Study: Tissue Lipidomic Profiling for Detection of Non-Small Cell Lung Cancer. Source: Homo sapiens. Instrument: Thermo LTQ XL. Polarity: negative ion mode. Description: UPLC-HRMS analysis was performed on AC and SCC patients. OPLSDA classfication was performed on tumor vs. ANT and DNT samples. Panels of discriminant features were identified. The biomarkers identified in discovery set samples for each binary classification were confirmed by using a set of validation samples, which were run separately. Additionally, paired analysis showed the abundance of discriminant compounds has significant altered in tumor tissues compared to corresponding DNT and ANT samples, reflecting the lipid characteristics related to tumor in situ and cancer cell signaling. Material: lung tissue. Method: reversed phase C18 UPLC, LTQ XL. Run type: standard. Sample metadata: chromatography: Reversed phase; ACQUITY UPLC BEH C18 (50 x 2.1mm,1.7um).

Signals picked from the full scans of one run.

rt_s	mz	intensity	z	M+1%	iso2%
592	164.0636	3.0e4	-	-	-
592	249.0416	2.7e4	-	-	-
594	159.0382	3.4e4	-	-	-
594	219.0306	2.9e4	-	-	-
594	252.0890	2.7e4	-	-	-
594	266.0683	2.6e4	-	-	-
595	190.0249	4.0e4	-	-	-
595	215.9932	3.4e4	-	-	-
595	199.8489	2.9e4	-	-	-
596	172.0617	3.5e4	-	-	-
596	431.1409	3.4e4	-	-	-
596	373.1415	3.4e4	-	-	-
596	178.0137	3.2e4	-	-	-
596	203.0455	3.0e4	-	-	-
596	221.7999	2.9e4	-	-	-
596	293.0497	2.8e4	-	-	-
596	150.0662	2.7e4	-	-	-
597	230.0566	3.9e4	-	-	-
597	313.7363	3.1e4	-	-	-
598	184.0255	3.1e4	-	-	-
598	214.0252	3.1e4	-	-	-
598	295.0470	2.6e4	-	-	-
600	324.9424	3.3e4	-	-	-
600	143.0431	3.2e4	-	-	-
600	320.9624	3.0e4	-	-	-
600	252.0235	2.8e4	-	-	-
600	139.0025	2.6e4	-	-	-
601	301.0178	3.8e4	-	-	-
601	173.1174	3.1e4	-	-	-
601	303.0710	3.1e4	-	-	-
601	129.0445	2.9e4	-	-	-
601	166.9069	2.7e4	-	-	-
601	144.9906	2.7e4	-	-	-
601	252.8449	2.6e4	-	-	-
602	151.0138	4.7e4	-	-	-
602	261.0528	3.1e4	-	-	-
602	247.9211	3.0e4	-	-	-
602	103.0386	3.0e4	-	-	-
602	146.9072	2.3e4	-	-	-
604	278.0930	4.3e4	-	-	-
604	216.0408	3.9e4	-	-	-
604	112.0026	3.8e4	-	-	-
604	226.0616	3.8e4	-	-	-
604	179.0452	3.7e4	-	-	-
604	358.9519	2.8e4	-	-	-
605	201.1124	4.3e4	-	-	-
605	142.0227	3.4e4	-	-	-
605	228.1601	2.7e4	-	-	-
605	207.9754	2.7e4	-	-	-
607	469.9862	4.7e4	-	-	-
607	141.0738	3.6e4	-	-	-
607	171.8333	3.1e4	-	-	-
607	223.0733	2.7e4	-	-	-
607	176.0344	2.7e4	-	-	-
607	264.0527	2.6e4	-	-	-
607	287.7909	2.6e4	-	-	-
608	196.0145	3.5e4	-	-	-
608	152.0454	3.2e4	-	-	-
608	242.0680	2.5e4	-	-	-
608	157.0144	2.4e4	-	-	-
609	112.9978	4.4e4	-	-	-
609	240.0523	3.9e4	-	-	-
609	265.0732	3.2e4	-	-	-
609	532.9257	3.1e4	-	-	-
609	293.0501	2.7e4	-	-	-
609	265.0547	2.6e4	-	-	-
609	246.0417	2.4e4	-	-	-
610	204.0296	3.3e4	-	-	-
610	158.0542	3.2e4	-	-	-
610	242.0468	2.9e4	-	-	-
610	166.0499	2.5e4	-	-	-
610	228.9596	2.3e4	-	-	-
610	212.0096	2.2e4	-	-	-
611	380.0863	3.8e4	-	-	-
612	193.0345	4.0e4	-	-	-
612	118.9912	3.9e4	-	-	-
612	205.9181	3.8e4	-	-	-
612	294.1792	3.6e4	-	-	-
612	263.0574	2.6e4	-	-	-
612	206.0714	2.5e4	-	-	-
612	291.0341	2.4e4	-	-	-
612	264.0890	2.1e4	-	-	-
614	108.0270	4.6e4	-	-	-
614	210.8834	3.8e4	-	-	-
614	119.0336	3.2e4	-	-	-
614	310.9310	3.1e4	-	-	-
614	133.0224	3.1e4	-	-	-
614	204.0407	2.9e4	-	-	-
614	300.0886	2.9e4	-	-	-
614	455.0686	2.8e4	-	-	-
614	150.0661	2.7e4	-	-	-
614	215.1283	2.6e4	-	-	-
614	221.8000	2.4e4	-	-	-
615	146.0712	5.0e4	-	-	-
615	145.0858	3.7e4	-	-	-
615	311.1689	3.5e4	-	-	-
615	319.0661	2.7e4	-	-	-
616	219.0306	3.9e4	-	-	-
616	216.0308	3.7e4	-	-	-
616	192.0406	3.2e4	-	-	-
